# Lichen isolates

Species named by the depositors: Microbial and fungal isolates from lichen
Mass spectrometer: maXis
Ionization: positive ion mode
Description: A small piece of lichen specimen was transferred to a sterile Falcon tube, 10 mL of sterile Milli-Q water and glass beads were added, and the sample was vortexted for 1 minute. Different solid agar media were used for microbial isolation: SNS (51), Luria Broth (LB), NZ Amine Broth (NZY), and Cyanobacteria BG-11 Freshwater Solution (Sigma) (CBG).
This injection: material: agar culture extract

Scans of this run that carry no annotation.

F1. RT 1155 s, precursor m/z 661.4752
| Product m/z | INTENSITY |
| :-: | :-: |
| 128.8347 | 10 |
| 217.0995 | 20 |
| 218.1102 | 9 |
| 222.9962 | 9 |
| 243.9385 | 9 |
| 244.1686 | 9 |
| 244.2246 | 9 |
| 247.1290 | 10 |
| 312.2737 | 8 |
| 337.1125 | 9 |
| 395.3112 | 9 |
| 413.4693 | 9 |
| 456.2906 | 9 |
| 548.4528 | 9 |
| 571.4495 | 9 |
| 616.3866 | 9 |
| 616.4557 | 13 |
| 631.9753 | 9 |
| 657.5994 | 11 |
| 658.4045 | 10 |
| 659.4488 | 14 |
| 661.4808 | 100 |

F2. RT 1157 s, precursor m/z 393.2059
| Product m/z | INTENSITY |
| :-: | :-: |
| 68.0849 | 5 |
| 136.9609 | 4 |
| 147.1142 | 5 |
| 160.0712 | 5 |
| 173.0798 | 10 |
| 173.9371 | 4 |
| 233.1858 | 5 |
| 273.2379 | 7 |
| 329.2327 | 5 |
| 331.3379 | 5 |
| 347.8566 | 5 |
| 359.7086 | 5 |
| 360.1353 | 4 |
| 362.8296 | 8 |
| 382.7455 | 5 |
| 390.2918 | 7 |
| 391.2094 | 4 |
| 391.2994 | 6 |
| 391.3324 | 5 |
| 393.2076 | 100 |

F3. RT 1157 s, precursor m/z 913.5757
| Product m/z | INTENSITY |
| :-: | :-: |
| 127.0427 | 10 |
| 155.1043 | 9 |
| 164.9784 | 9 |
| 335.3060 | 8 |
| 400.2893 | 9 |
| 414.2832 | 9 |
| 442.3067 | 8 |
| 455.3116 | 22 |
| 456.3141 | 26 |
| 474.9159 | 10 |
| 478.3008 | 8 |
| 478.4139 | 8 |
| 482.3269 | 9 |
| 484.3529 | 9 |
| 503.3492 | 10 |
| 909.7787 | 10 |
| 909.8328 | 9 |
| 910.6434 | 12 |
| 910.8257 | 9 |
| 911.6392 | 12 |
| 911.7983 | 20 |
| 913.5839 | 100 |

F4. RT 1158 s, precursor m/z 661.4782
| Product m/z | INTENSITY |
| :-: | :-: |
| 146.1284 | 2 |
| 158.1706 | 2 |
| 217.1036 | 3 |
| 226.9477 | 2 |
| 298.9998 | 2 |
| 306.2987 | 2 |
| 318.1785 | 2 |
| 362.9280 | 2 |
| 371.3140 | 2 |
| 442.8246 | 2 |
| 460.4568 | 3 |
| 563.7439 | 2 |
| 567.4739 | 2 |
| 581.3934 | 2 |
| 597.8444 | 2 |
| 612.7499 | 2 |
| 625.4376 | 2 |
| 659.1298 | 2 |
| 659.5112 | 3 |
| 659.5479 | 3 |
| 659.6204 | 2 |
| 661.4869 | 100 |

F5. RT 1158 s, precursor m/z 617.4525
| Product m/z | INTENSITY |
| :-: | :-: |
| 173.0797 | 12 |
| 197.0738 | 14 |
| 214.1483 | 13 |
| 226.9367 | 10 |
| 226.9563 | 9 |
| 237.0034 | 9 |
| 273.9785 | 10 |
| 311.9958 | 10 |
| 319.1769 | 9 |
| 391.1984 | 9 |
| 401.2327 | 9 |
| 405.3544 | 10 |
| 441.3013 | 10 |
| 557.4480 | 10 |
| 558.4777 | 10 |
| 577.9719 | 9 |
| 614.4838 | 10 |
| 615.3114 | 9 |
| 615.4352 | 10 |
| 615.4952 | 19 |
| 615.5468 | 16 |
| 617.4560 | 100 |

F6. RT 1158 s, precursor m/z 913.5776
| Product m/z | INTENSITY |
| :-: | :-: |
| 143.9758 | 10 |
| 177.0483 | 12 |
| 226.9547 | 13 |
| 326.8822 | 10 |
| 353.2450 | 10 |
| 400.2812 | 11 |
| 449.8805 | 10 |
| 455.1517 | 10 |
| 455.3076 | 22 |
| 456.3234 | 17 |
| 475.1934 | 11 |
| 481.3605 | 16 |
| 509.3908 | 10 |
| 573.1683 | 12 |
| 687.1163 | 10 |
| 718.8778 | 10 |
| 742.0566 | 14 |
| 769.4679 | 10 |
| 845.0323 | 10 |
| 910.0006 | 12 |
| 911.5826 | 24 |
| 913.5818 | 100 |

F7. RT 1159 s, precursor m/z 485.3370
| Product m/z | INTENSITY |
| :-: | :-: |
| 142.9364 | 9 |
| 181.9468 | 9 |
| 213.0139 | 7 |
| 217.0885 | 9 |
| 217.1119 | 8 |
| 236.1370 | 8 |
| 242.1357 | 8 |
| 243.9885 | 8 |
| 244.7941 | 7 |
| 352.2394 | 9 |
| 369.3146 | 7 |
| 399.2664 | 8 |
| 404.9658 | 7 |
| 409.3232 | 7 |
| 441.2898 | 8 |
| 441.3501 | 8 |
| 442.2861 | 12 |
| 443.2938 | 8 |
| 444.2875 | 8 |
| 482.2985 | 8 |
| 483.3215 | 8 |
| 485.3441 | 100 |

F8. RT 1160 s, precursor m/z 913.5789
| Product m/z | INTENSITY |
| :-: | :-: |
| 150.1008 | 9 |
| 165.0959 | 9 |
| 243.9508 | 9 |
| 257.0097 | 8 |
| 300.9799 | 9 |
| 332.7195 | 8 |
| 344.9854 | 8 |
| 399.2861 | 8 |
| 439.3132 | 8 |
| 441.2803 | 8 |
| 455.3107 | 30 |
| 481.2432 | 8 |
| 482.3834 | 12 |
| 483.3558 | 10 |
| 485.2509 | 8 |
| 553.6901 | 9 |
| 561.1711 | 8 |
| 909.7713 | 11 |
| 910.6321 | 13 |
| 911.6043 | 9 |
| 911.7784 | 24 |
| 913.5822 | 100 |

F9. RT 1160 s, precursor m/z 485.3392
| Product m/z | INTENSITY |
| :-: | :-: |
| 167.0993 | 9 |
| 170.0816 | 9 |
| 174.0841 | 10 |
| 191.1783 | 10 |
| 194.0871 | 9 |
| 232.9759 | 8 |
| 270.9756 | 10 |
| 322.3101 | 9 |
| 332.2005 | 9 |
| 338.1619 | 8 |
| 355.2617 | 14 |
| 404.3290 | 9 |
| 410.3275 | 9 |
| 441.2923 | 15 |
| 444.9925 | 8 |
| 450.3618 | 9 |
| 482.3065 | 8 |
| 482.4625 | 9 |
| 483.3202 | 17 |
| 483.3612 | 10 |
| 483.3981 | 10 |
| 485.3435 | 100 |

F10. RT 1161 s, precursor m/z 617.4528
| Product m/z | INTENSITY |
| :-: | :-: |
| 129.9826 | 2 |
| 173.0790 | 3 |
| 175.1492 | 2 |
| 187.0998 | 2 |
| 217.1046 | 2 |
| 262.1806 | 2 |
| 267.1493 | 2 |
| 349.3317 | 2 |
| 410.1651 | 2 |
| 469.2964 | 2 |
| 487.9775 | 2 |
| 492.6712 | 2 |
| 515.9115 | 2 |
| 543.1284 | 2 |
| 559.3386 | 2 |
| 588.0253 | 2 |
| 599.9582 | 2 |
| 614.4857 | 3 |
| 615.4514 | 3 |
| 615.4968 | 7 |
| 615.5726 | 4 |
| 617.4580 | 100 |

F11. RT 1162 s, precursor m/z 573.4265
| Product m/z | INTENSITY |
| :-: | :-: |
| 145.1436 | 3 |
| 168.0862 | 3 |
| 217.1092 | 3 |
| 290.1558 | 3 |
| 291.9283 | 3 |
| 293.1228 | 3 |
| 299.2717 | 3 |
| 319.1521 | 3 |
| 377.2554 | 5 |
| 434.8361 | 3 |
| 471.0763 | 3 |
| 474.3217 | 2 |
| 492.4064 | 2 |
| 515.3586 | 3 |
| 524.9747 | 3 |
| 528.0071 | 2 |
| 536.3499 | 3 |
| 571.3575 | 4 |
| 571.4034 | 3 |
| 571.4340 | 3 |
| 571.4694 | 5 |
| 573.4312 | 100 |

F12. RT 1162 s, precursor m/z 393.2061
| Product m/z | INTENSITY |
| :-: | :-: |
| 65.0468 | 7 |
| 129.9872 | 5 |
| 158.9651 | 5 |
| 167.0145 | 6 |
| 167.0351 | 4 |
| 174.0211 | 5 |
| 201.0445 | 5 |
| 208.9492 | 5 |
| 215.0435 | 5 |
| 254.1651 | 4 |
| 262.2050 | 5 |
| 322.2924 | 5 |
| 335.1492 | 5 |
| 348.8781 | 6 |
| 354.9737 | 6 |
| 391.1531 | 3 |
| 391.2072 | 7 |
| 391.2851 | 13 |
| 393.2090 | 100 |

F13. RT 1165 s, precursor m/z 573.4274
| Product m/z | INTENSITY |
| :-: | :-: |
| 136.1128 | 7 |
| 136.9658 | 3 |
| 142.1169 | 4 |
| 163.0821 | 3 |
| 163.1177 | 3 |
| 188.9287 | 3 |
| 189.1367 | 3 |
| 190.8981 | 3 |
| 195.0370 | 3 |
| 217.0975 | 3 |
| 238.1171 | 3 |
| 295.1102 | 3 |
| 345.2265 | 3 |
| 352.9951 | 3 |
| 354.8373 | 3 |
| 375.2138 | 3 |
| 406.4459 | 3 |
| 412.3254 | 3 |
| 420.2726 | 3 |
| 540.3870 | 3 |
| 570.3444 | 3 |
| 573.4313 | 100 |

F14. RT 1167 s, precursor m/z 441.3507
| Product m/z | INTENSITY |
| :-: | :-: |
| 131.8362 | 3 |
| 155.0818 | 3 |
| 173.0797 | 3 |
| 183.1568 | 4 |
| 226.1337 | 4 |
| 258.1117 | 4 |
| 281.2341 | 4 |
| 300.2433 | 5 |
| 307.1805 | 3 |
| 315.1572 | 3 |
| 340.3908 | 3 |
| 371.1656 | 5 |
| 372.2847 | 3 |
| 387.2636 | 3 |
| 411.9365 | 3 |
| 430.8027 | 3 |
| 432.9370 | 4 |
| 438.2625 | 3 |
| 439.3693 | 5 |
| 439.4068 | 3 |
| 439.4633 | 4 |
| 441.3525 | 100 |

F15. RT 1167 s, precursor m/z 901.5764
| Product m/z | INTENSITY |
| :-: | :-: |
| 191.9385 | 6 |
| 246.1161 | 5 |
| 302.1950 | 7 |
| 304.9693 | 6 |
| 326.3496 | 6 |
| 383.2749 | 5 |
| 441.2909 | 9 |
| 442.2968 | 6 |
| 455.2680 | 9 |
| 455.3127 | 15 |
| 469.2823 | 8 |
| 470.2964 | 7 |
| 493.3899 | 5 |
| 495.4095 | 7 |
| 651.4970 | 5 |
| 719.5393 | 7 |
| 741.5303 | 6 |
| 741.6279 | 5 |
| 816.9704 | 5 |
| 899.5583 | 6 |
| 899.6385 | 8 |
| 901.5786 | 100 |

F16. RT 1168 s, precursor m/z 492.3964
| Product m/z | INTENSITY |
| :-: | :-: |
| 121.0314 | 9 |
| 141.1289 | 7 |
| 143.8898 | 7 |
| 158.9575 | 8 |
| 159.0328 | 9 |
| 170.8611 | 8 |
| 201.1206 | 7 |
| 213.7523 | 8 |
| 255.2450 | 9 |
| 267.1492 | 7 |
| 340.6552 | 7 |
| 341.6552 | 7 |
| 388.1140 | 7 |
| 433.3223 | 7 |
| 435.2427 | 8 |
| 453.8404 | 7 |
| 455.3123 | 21 |
| 467.0670 | 7 |
| 477.4097 | 7 |
| 489.3710 | 10 |
| 490.4183 | 20 |
| 492.4003 | 100 |

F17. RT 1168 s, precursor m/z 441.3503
| Product m/z | INTENSITY |
| :-: | :-: |
| 97.8656 | 5 |
| 129.9871 | 8 |
| 158.0579 | 6 |
| 167.0555 | 5 |
| 175.1071 | 6 |
| 175.8981 | 5 |
| 226.9486 | 6 |
| 236.9818 | 5 |
| 268.9575 | 5 |
| 301.1268 | 5 |
| 303.1230 | 5 |
| 304.9763 | 5 |
| 315.1536 | 5 |
| 359.0329 | 7 |
| 401.2811 | 5 |
| 421.3553 | 6 |
| 423.3087 | 5 |
| 438.4130 | 7 |
| 438.7920 | 6 |
| 439.1527 | 5 |
| 439.3981 | 10 |
| 441.3536 | 100 |

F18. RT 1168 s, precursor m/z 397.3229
| Product m/z | INTENSITY |
| :-: | :-: |
| 67.9667 | 9 |
| 123.1183 | 7 |
| 141.9980 | 8 |
| 143.8372 | 6 |
| 146.1163 | 7 |
| 204.1246 | 9 |
| 241.1115 | 7 |
| 262.0372 | 6 |
| 275.8859 | 8 |
| 299.2819 | 9 |
| 302.1881 | 6 |
| 325.2575 | 9 |
| 328.2400 | 7 |
| 359.7271 | 7 |
| 366.7562 | 7 |
| 372.8725 | 8 |
| 373.8955 | 7 |
| 380.3115 | 6 |
| 385.1788 | 6 |
| 394.2048 | 8 |
| 395.3059 | 7 |
| 397.3244 | 100 |

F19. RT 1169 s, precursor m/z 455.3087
| Product m/z | INTENSITY |
| :-: | :-: |
| 94.9503 | 4 |
| 111.1183 | 5 |
| 129.9828 | 4 |
| 142.9414 | 5 |
| 173.0800 | 4 |
| 258.8417 | 5 |
| 290.9568 | 4 |
| 301.8635 | 4 |
| 315.0518 | 4 |
| 336.3459 | 5 |
| 339.1001 | 5 |
| 361.8184 | 6 |
| 364.2835 | 4 |
| 389.1349 | 6 |
| 394.2993 | 6 |
| 398.3806 | 5 |
| 408.1649 | 4 |
| 424.3954 | 4 |
| 429.0373 | 6 |
| 436.3737 | 5 |
| 452.7945 | 5 |
| 455.3131 | 100 |

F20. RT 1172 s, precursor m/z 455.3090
| Product m/z | INTENSITY |
| :-: | :-: |
| 141.1268 | 65 |
| 170.1649 | 72 |
| 170.9994 | 63 |
| 201.1322 | 67 |
| 209.0272 | 92 |
| 214.9766 | 85 |
| 218.9756 | 77 |
| 233.1100 | 100 |
| 254.0766 | 82 |
| 288.0850 | 77 |
| 313.0096 | 88 |
| 317.9198 | 67 |
| 321.0862 | 92 |
| 326.3503 | 88 |
| 364.3253 | 68 |
| 397.3841 | 70 |
| 400.7677 | 73 |
| 405.7999 | 67 |
| 427.3116 | 67 |
| 452.2102 | 75 |
| 452.3203 | 68 |
| 452.9640 | 75 |

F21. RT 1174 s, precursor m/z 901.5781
| Product m/z | INTENSITY |
| :-: | :-: |
| 107.8860 | 2 |
| 145.0456 | 2 |
| 146.1263 | 2 |
| 173.0794 | 2 |
| 183.1653 | 2 |
| 201.2004 | 2 |
| 226.9551 | 2 |
| 255.9393 | 2 |
| 315.8190 | 2 |
| 331.0559 | 2 |
| 370.2836 | 2 |
| 424.7688 | 2 |
| 441.2954 | 2 |
| 442.3035 | 2 |
| 470.2971 | 2 |
| 604.1202 | 2 |
| 739.9774 | 2 |
| 748.0666 | 2 |
| 817.1657 | 2 |
| 850.7889 | 2 |
| 897.8033 | 2 |
| 901.5867 | 100 |

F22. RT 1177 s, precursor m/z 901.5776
| Product m/z | INTENSITY |
| :-: | :-: |
| 109.0995 | 3 |
| 133.0892 | 2 |
| 234.1956 | 2 |
| 272.1562 | 2 |
| 306.1660 | 2 |
| 371.1794 | 2 |
| 387.1773 | 2 |
| 442.2946 | 2 |
| 473.1039 | 2 |
| 565.9903 | 2 |
| 585.3300 | 2 |
| 629.3754 | 2 |
| 739.5275 | 2 |
| 771.0531 | 2 |
| 837.6188 | 2 |
| 856.1476 | 2 |
| 889.3915 | 2 |
| 897.5868 | 2 |
| 897.8053 | 2 |
| 898.3353 | 2 |
| 898.5754 | 2 |
| 901.5816 | 100 |

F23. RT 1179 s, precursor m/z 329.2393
| Product m/z | INTENSITY |
| :-: | :-: |
| 118.9257 | 8 |
| 119.0842 | 7 |
| 127.0699 | 7 |
| 189.0218 | 9 |
| 239.7265 | 10 |
| 241.1276 | 8 |
| 261.1318 | 6 |
| 269.2589 | 8 |
| 276.0718 | 9 |
| 289.8480 | 7 |
| 326.1888 | 7 |
| 327.2185 | 6 |
| 327.2572 | 11 |
| 327.3004 | 6 |
| 329.2419 | 100 |

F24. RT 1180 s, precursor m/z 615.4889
| Product m/z | INTENSITY |
| :-: | :-: |
| 123.0833 | 4 |
| 139.0773 | 4 |
| 217.1124 | 4 |
| 236.0917 | 4 |
| 257.1189 | 4 |
| 329.2425 | 100 |
| 329.8223 | 4 |
| 330.2466 | 24 |
| 359.2426 | 4 |
| 390.2590 | 4 |
| 433.2572 | 5 |
| 459.3065 | 4 |
| 506.4091 | 4 |
| 573.4316 | 4 |
| 597.4954 | 4 |
| 599.1848 | 4 |
| 599.2628 | 4 |
| 612.5395 | 4 |
| 613.3514 | 6 |
| 613.4643 | 4 |
| 613.5203 | 8 |
| 615.4958 | 25 |

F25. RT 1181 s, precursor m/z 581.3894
| Product m/z | INTENSITY |
| :-: | :-: |
| 151.1295 | 2 |
| 186.1241 | 3 |
| 188.1116 | 3 |
| 190.1425 | 3 |
| 197.1300 | 2 |
| 217.1006 | 4 |
| 220.1583 | 3 |
| 252.1578 | 2 |
| 377.0241 | 3 |
| 393.3491 | 3 |
| 421.2974 | 3 |
| 451.3328 | 7 |
| 452.3468 | 3 |
| 453.3369 | 3 |
| 479.3344 | 3 |
| 532.8165 | 3 |
| 541.4167 | 2 |
| 563.3929 | 4 |
| 578.3589 | 3 |
| 578.3884 | 6 |
| 578.4351 | 4 |
| 581.3954 | 100 |

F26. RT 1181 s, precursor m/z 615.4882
| Product m/z | INTENSITY |
| :-: | :-: |
| 176.1150 | 5 |
| 211.1274 | 5 |
| 222.1532 | 4 |
| 264.2559 | 4 |
| 279.8013 | 4 |
| 306.2644 | 4 |
| 326.9115 | 4 |
| 329.2423 | 100 |
| 330.2475 | 24 |
| 331.1464 | 5 |
| 331.2518 | 9 |
| 404.9625 | 4 |
| 514.2773 | 4 |
| 520.8702 | 4 |
| 533.3224 | 5 |
| 551.3240 | 5 |
| 556.3875 | 4 |
| 557.4490 | 4 |
| 599.4184 | 5 |
| 613.4680 | 5 |
| 613.5965 | 5 |
| 615.4954 | 27 |

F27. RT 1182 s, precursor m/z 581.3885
| Product m/z | INTENSITY |
| :-: | :-: |
| 204.1070 | 5 |
| 229.1582 | 5 |
| 254.2515 | 4 |
| 275.0737 | 6 |
| 278.1954 | 4 |
| 309.2741 | 5 |
| 311.2900 | 5 |
| 319.0884 | 4 |
| 421.4892 | 4 |
| 433.2857 | 4 |
| 451.3265 | 7 |
| 452.3359 | 7 |
| 453.3240 | 6 |
| 479.3228 | 4 |
| 509.3286 | 5 |
| 542.4994 | 5 |
| 558.9817 | 4 |
| 561.4927 | 5 |
| 577.8847 | 6 |
| 579.3390 | 4 |
| 579.4198 | 4 |
| 581.3951 | 100 |

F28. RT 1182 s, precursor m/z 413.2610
| Product m/z | INTENSITY |
| :-: | :-: |
| 112.0455 | 6 |
| 173.0774 | 5 |
| 182.9094 | 5 |
| 187.0129 | 7 |
| 199.0713 | 7 |
| 223.0767 | 5 |
| 225.1624 | 7 |
| 252.1545 | 6 |
| 301.1431 | 16 |
| 302.1263 | 5 |
| 302.1505 | 5 |
| 315.1592 | 6 |
| 327.7792 | 5 |
| 329.2511 | 11 |
| 371.1670 | 8 |
| 372.1740 | 6 |
| 375.8538 | 6 |
| 410.3934 | 5 |
| 411.1660 | 5 |
| 411.3098 | 7 |
| 411.3532 | 16 |
| 413.2667 | 100 |

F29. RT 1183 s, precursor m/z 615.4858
| Product m/z | INTENSITY |
| :-: | :-: |
| 107.9687 | 6 |
| 146.8802 | 7 |
| 195.0980 | 6 |
| 217.1064 | 5 |
| 238.8857 | 5 |
| 249.8274 | 5 |
| 254.1242 | 5 |
| 263.2505 | 5 |
| 278.2585 | 5 |
| 279.8544 | 5 |
| 281.1612 | 5 |
| 282.9796 | 6 |
| 285.8058 | 7 |
| 329.2418 | 100 |
| 330.2443 | 11 |
| 331.2402 | 7 |
| 514.2952 | 5 |
| 550.9125 | 5 |
| 568.5609 | 6 |
| 569.4440 | 5 |
| 613.3359 | 5 |
| 613.4653 | 8 |

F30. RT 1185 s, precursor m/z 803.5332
| Product m/z | INTENSITY |
| :-: | :-: |
| 158.9625 | 5 |
| 189.0108 | 5 |
| 226.9536 | 8 |
| 227.9578 | 6 |
| 301.1447 | 15 |
| 302.1396 | 8 |
| 317.2958 | 6 |
| 329.2586 | 7 |
| 367.3292 | 6 |
| 407.9803 | 6 |
| 411.2310 | 6 |
| 413.2631 | 100 |
| 414.2679 | 29 |
| 415.2739 | 5 |
| 430.9211 | 6 |
| 592.8824 | 6 |
| 626.9281 | 6 |
| 711.0880 | 5 |
| 737.1650 | 6 |
| 790.6829 | 6 |
| 799.5447 | 5 |
| 800.5806 | 5 |

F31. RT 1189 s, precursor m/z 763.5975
| Product m/z | INTENSITY |
| :-: | :-: |
| 158.9651 | 9 |
| 181.0538 | 5 |
| 198.9556 | 7 |
| 226.9452 | 11 |
| 288.9838 | 5 |
| 316.1792 | 5 |
| 363.9448 | 5 |
| 385.1789 | 5 |
| 391.3991 | 6 |
| 392.9639 | 6 |
| 393.2972 | 100 |
| 394.3000 | 40 |
| 395.3028 | 14 |
| 396.2891 | 5 |
| 427.3561 | 6 |
| 430.9226 | 6 |
| 454.9011 | 5 |
| 507.4430 | 7 |
| 545.3711 | 6 |
| 624.9048 | 5 |
| 640.0613 | 5 |
| 650.4257 | 7 |

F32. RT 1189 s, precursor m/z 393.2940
| Product m/z | INTENSITY |
| :-: | :-: |
| 114.1535 | 1 |
| 132.9171 | 1 |
| 137.1285 | 1 |
| 149.0216 | 1 |
| 198.9698 | 1 |
| 205.7763 | 1 |
| 232.2534 | 1 |
| 236.9848 | 1 |
| 244.9341 | 1 |
| 257.0096 | 1 |
| 281.1713 | 2 |
| 328.2148 | 1 |
| 329.2436 | 1 |
| 330.2552 | 1 |
| 350.7190 | 1 |
| 355.7818 | 1 |
| 375.0857 | 1 |
| 378.8960 | 1 |
| 382.7490 | 1 |
| 384.2848 | 1 |
| 387.4281 | 1 |
| 393.2981 | 100 |

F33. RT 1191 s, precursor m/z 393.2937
| Product m/z | INTENSITY |
| :-: | :-: |
| 132.9839 | 1 |
| 165.0910 | 1 |
| 188.7917 | 1 |
| 190.1588 | 1 |
| 198.1932 | 1 |
| 226.9464 | 1 |
| 235.7887 | 1 |
| 243.9418 | 1 |
| 263.1600 | 1 |
| 281.1711 | 4 |
| 286.2298 | 1 |
| 288.2876 | 1 |
| 322.8645 | 1 |
| 322.9382 | 1 |
| 329.2458 | 1 |
| 351.4035 | 1 |
| 353.1443 | 1 |
| 356.2818 | 1 |
| 357.7146 | 1 |
| 383.3378 | 1 |
| 391.3188 | 1 |
| 393.2961 | 100 |

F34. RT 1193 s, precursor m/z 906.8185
| Product m/z | INTENSITY |
| :-: | :-: |
| 158.9615 | 16 |
| 171.1976 | 9 |
| 194.1016 | 12 |
| 218.1227 | 12 |
| 219.9195 | 9 |
| 226.9501 | 100 |
| 227.9550 | 9 |
| 241.0877 | 11 |
| 265.9621 | 14 |
| 308.9598 | 8 |
| 362.9277 | 17 |
| 430.9139 | 16 |
| 533.4193 | 9 |
| 566.8899 | 12 |
| 629.3381 | 9 |
| 634.8691 | 17 |
| 685.7263 | 9 |
| 702.8596 | 9 |
| 838.8495 | 10 |
| 845.7990 | 9 |
| 903.5786 | 9 |
| 906.8166 | 12 |

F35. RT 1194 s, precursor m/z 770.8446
| Product m/z | INTENSITY |
| :-: | :-: |
| 158.9628 | 52 |
| 166.1212 | 10 |
| 226.9106 | 9 |
| 226.9519 | 100 |
| 227.9472 | 10 |
| 248.0851 | 9 |
| 265.9578 | 9 |
| 274.8698 | 12 |
| 361.6679 | 10 |
| 362.9208 | 31 |
| 367.1810 | 11 |
| 397.2224 | 9 |
| 401.9250 | 10 |
| 423.1591 | 9 |
| 430.9222 | 22 |
| 441.3198 | 14 |
| 496.3203 | 10 |
| 498.9007 | 60 |
| 566.8795 | 14 |
| 634.8925 | 10 |
| 702.8531 | 10 |
| 741.9347 | 11 |

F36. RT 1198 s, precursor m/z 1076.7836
| Product m/z | INTENSITY |
| :-: | :-: |
| 159.8849 | 13 |
| 226.8438 | 11 |
| 226.9520 | 100 |
| 227.9496 | 11 |
| 229.9661 | 11 |
| 413.2830 | 12 |
| 430.9148 | 30 |
| 431.9081 | 13 |
| 469.3153 | 13 |
| 483.3589 | 12 |
| 559.9131 | 10 |
| 678.9133 | 10 |
| 702.4351 | 10 |
| 702.8586 | 15 |
| 786.4277 | 11 |
| 838.8528 | 15 |
| 845.2927 | 11 |
| 1008.8228 | 10 |
| 1009.2869 | 14 |
| 1030.8145 | 11 |
| 1042.8318 | 13 |
| 1072.4175 | 12 |

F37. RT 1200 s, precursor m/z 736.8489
| Product m/z | INTENSITY |
| :-: | :-: |
| 158.9641 | 35 |
| 226.9511 | 100 |
| 228.9477 | 10 |
| 240.0535 | 11 |
| 294.9364 | 13 |
| 329.2404 | 10 |
| 362.8002 | 13 |
| 362.9285 | 51 |
| 363.9335 | 13 |
| 367.9095 | 11 |
| 377.2024 | 11 |
| 430.9125 | 39 |
| 431.9163 | 10 |
| 455.3145 | 15 |
| 498.8949 | 11 |
| 499.9044 | 10 |
| 537.8997 | 10 |
| 566.8836 | 26 |
| 567.8911 | 14 |
| 634.8849 | 13 |
| 641.4339 | 11 |
| 702.8649 | 14 |

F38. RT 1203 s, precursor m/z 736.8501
| Product m/z | INTENSITY |
| :-: | :-: |
| 131.9346 | 6 |
| 158.9627 | 41 |
| 159.8094 | 7 |
| 175.8428 | 6 |
| 185.0446 | 7 |
| 186.7842 | 6 |
| 206.0164 | 6 |
| 226.9511 | 100 |
| 228.9621 | 7 |
| 294.9419 | 11 |
| 303.0158 | 6 |
| 362.9268 | 55 |
| 400.1419 | 7 |
| 430.9131 | 42 |
| 431.9140 | 10 |
| 472.9011 | 6 |
| 497.8361 | 6 |
| 498.9047 | 13 |
| 566.8897 | 19 |
| 601.1970 | 9 |
| 634.8788 | 11 |
| 702.8593 | 15 |
